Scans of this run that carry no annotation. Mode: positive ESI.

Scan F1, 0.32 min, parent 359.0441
62.9825 7
132.0032 7
134.0189 4
138.0526 4
146.0188 3
160.0345 2
175.0455 1
178.0091 1
189.0612 2
199.9905 15
204.0243 11
226.0061 3
243.0331 1
255.0328 7
257.0483 7
269.0483 46
271.0639 2
283.0271 1
287.0589 15
301.0382 12
313.0383 2
315.0540 4
341.0332 2
359.0436 100

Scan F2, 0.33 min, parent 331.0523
56.9647 21
56.9678 4
80.9474 5
96.9212 4
125.1075 8
130.0177 4
142.0175 6
144.0332 5
146.0123 3
155.0496 3
156.0331 4
160.0281 3
164.0229 9
171.0438 3
172.0278 5
181.0648 11
183.0441 4
190.0389 3
197.0597 4
199.0754 21
200.0229 5
201.0547 7
207.0441 3
211.1053 3
213.0546 5
217.0861 9
225.0546 58
231.0656 5
243.0652 55
245.0447 3
251.0333 4
261.0756 12
269.0443 32
287.0548 87
305.0656 28
331.0510 100

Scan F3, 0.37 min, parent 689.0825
51.0583 4
73.0961 4
242.2832 5
296.8914 5
315.0800 100
353.0362 26
396.9928 17

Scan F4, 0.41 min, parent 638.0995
86.0606 4
114.0558 3
132.0656 34
160.0605 100
247.0923 2
293.0637 3
293.0976 63
318.8663 2

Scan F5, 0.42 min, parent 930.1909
132.0654 15
160.0605 78
225.8007 2
247.0919 3
250.1536 2
293.0977 100

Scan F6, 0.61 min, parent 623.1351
181.0630 6
182.0344 6
225.0558 13
230.8894 7
243.0651 15
269.0427 9
287.0552 47
305.0649 13
308.9155 7
331.0443 100
349.0549 9
355.7777 6
438.3137 8
478.6717 7

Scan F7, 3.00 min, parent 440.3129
166.8966 4
196.1340 18
201.0920 10
214.1431 5
215.0715 6
227.1750 52
236.9294 4
247.0978 10
252.9773 5
282.2193 4
308.7090 10
346.3655 4
347.4200 4
440.3118 100

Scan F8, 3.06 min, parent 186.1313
61.0112 39
62.9903 9
75.0267 27
77.0057 7
79.0216 52
84.9602 17
86.0239 6
92.0376 7
93.0372 51
95.0165 33
107.0529 9
121.0686 9
127.0948 9
145.1048 21
161.1353 7
163.1150 100
175.0318 10

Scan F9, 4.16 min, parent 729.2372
56.9656 37
60.9620 3
70.9811 12
74.0374 3
88.9918 5
143.0593 3
192.0228 4
241.0529 7
242.0256 5
243.0689 13
257.0485 12
259.0643 29
260.0352 21
261.0795 36
275.0593 15
277.0755 6
279.0902 9
305.0694 56
323.0799 78
499.1425 100
511.4683 4
517.1543 55

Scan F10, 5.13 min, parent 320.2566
64.0483 5
65.9962 5
98.9847 10
128.0254 5
186.1768 6
196.9441 5
256.8407 5
308.6886 10
317.8054 5
320.2564 100

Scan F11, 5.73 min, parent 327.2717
51.9294 4
54.9325 5
58.0768 8
77.0061 15
83.0859 6
95.0164 100
118.0322 7
263.8890 10
308.7238 9
314.0036 6
327.2761 28

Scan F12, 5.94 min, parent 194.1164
51.9290 1
58.0659 12
96.8927 1
107.0493 2
111.9681 3
129.9792 2
135.0441 41
152.0934 2
194.1171 100

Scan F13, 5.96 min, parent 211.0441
119.9574 100
137.9676 30
151.0110 4
152.0065 59
168.0769 8
169.0801 7
169.9847 6
187.9950 12

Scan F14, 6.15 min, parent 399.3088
84.9757 6
115.9639 8
117.9597 11
172.8336 7
184.0732 27
264.2692 22
287.1218 7
308.7859 9
321.2593 8
340.9922 6
368.9478 7
379.3204 7
399.3088 100

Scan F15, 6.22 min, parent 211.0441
119.9573 100
121.8956 3
137.9676 28
143.0025 3
151.0114 11
152.0066 45
160.9845 4
168.0767 6
169.9840 8
187.9948 14
211.0438 4

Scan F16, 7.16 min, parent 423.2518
116.9721 19
116.9846 15
131.0005 16
143.0003 13
145.0157 18
153.0205 9
155.0367 8
157.0155 7
158.9953 19
167.0369 8
170.9951 10
173.0107 38
174.9901 54
177.0053 37
181.0512 13
185.0108 18
185.0458 7
187.0259 27
189.0055 72
191.0208 23
195.0676 14
199.0271 10
201.0421 6
203.0209 28
217.0370 9
223.0987 8
227.0559 7
229.0732 7
237.1143 9
243.0882 8
287.1148 7
341.1988 42
359.2091 100
377.2202 46
395.2305 9
400.2339 6

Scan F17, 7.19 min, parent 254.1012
69.9025 19
148.0867 29
152.0074 37
195.0126 100
254.1006 42

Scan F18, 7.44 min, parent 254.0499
84.9564 14
134.9359 16
152.0064 32
167.9894 17
194.0165 20
195.0122 100
212.0577 19

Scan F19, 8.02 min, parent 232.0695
83.0609 36
107.0606 16
148.0868 25
150.0661 100
232.0688 21

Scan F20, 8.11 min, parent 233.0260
77.8775 5
83.0609 13
87.9775 60
104.0086 100
105.0039 12
107.0612 6
120.1589 7
147.0144 32
148.0860 7
150.0664 39

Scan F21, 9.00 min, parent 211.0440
151.0116 16
152.0067 100
168.0763 10
170.0305 28

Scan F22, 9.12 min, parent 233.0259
61.0033 5
83.0607 11
87.9775 57
104.0087 100
105.0037 18
120.1377 5
147.0141 31
148.0869 5
150.0663 22
151.0702 8
182.0872 6

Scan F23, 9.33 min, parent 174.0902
69.9325 6
92.0371 22
111.0553 9
119.8747 7
133.0635 19
143.1542 7
174.0899 100

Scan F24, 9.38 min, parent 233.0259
83.0608 7
87.9775 45
104.0086 100
105.0042 9
147.0137 22
150.0659 22
175.9732 4
231.0074 4

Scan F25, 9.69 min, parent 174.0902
92.0373 24
111.0573 5
133.0634 33
174.0905 100

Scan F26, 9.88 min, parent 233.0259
57.0086 4
83.0611 10
87.9775 54
104.0086 100
105.0041 16
147.0137 32
150.0668 15
158.1495 4

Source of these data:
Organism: Homo sapiens
Instrument: Q Exactive
Time: visit T3
Method: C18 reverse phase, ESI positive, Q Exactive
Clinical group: rheumatoid arthritis
Treatment: anti-inflammatory diet
Material: blood plasma
Extract: methanol-water (1:1)
Title: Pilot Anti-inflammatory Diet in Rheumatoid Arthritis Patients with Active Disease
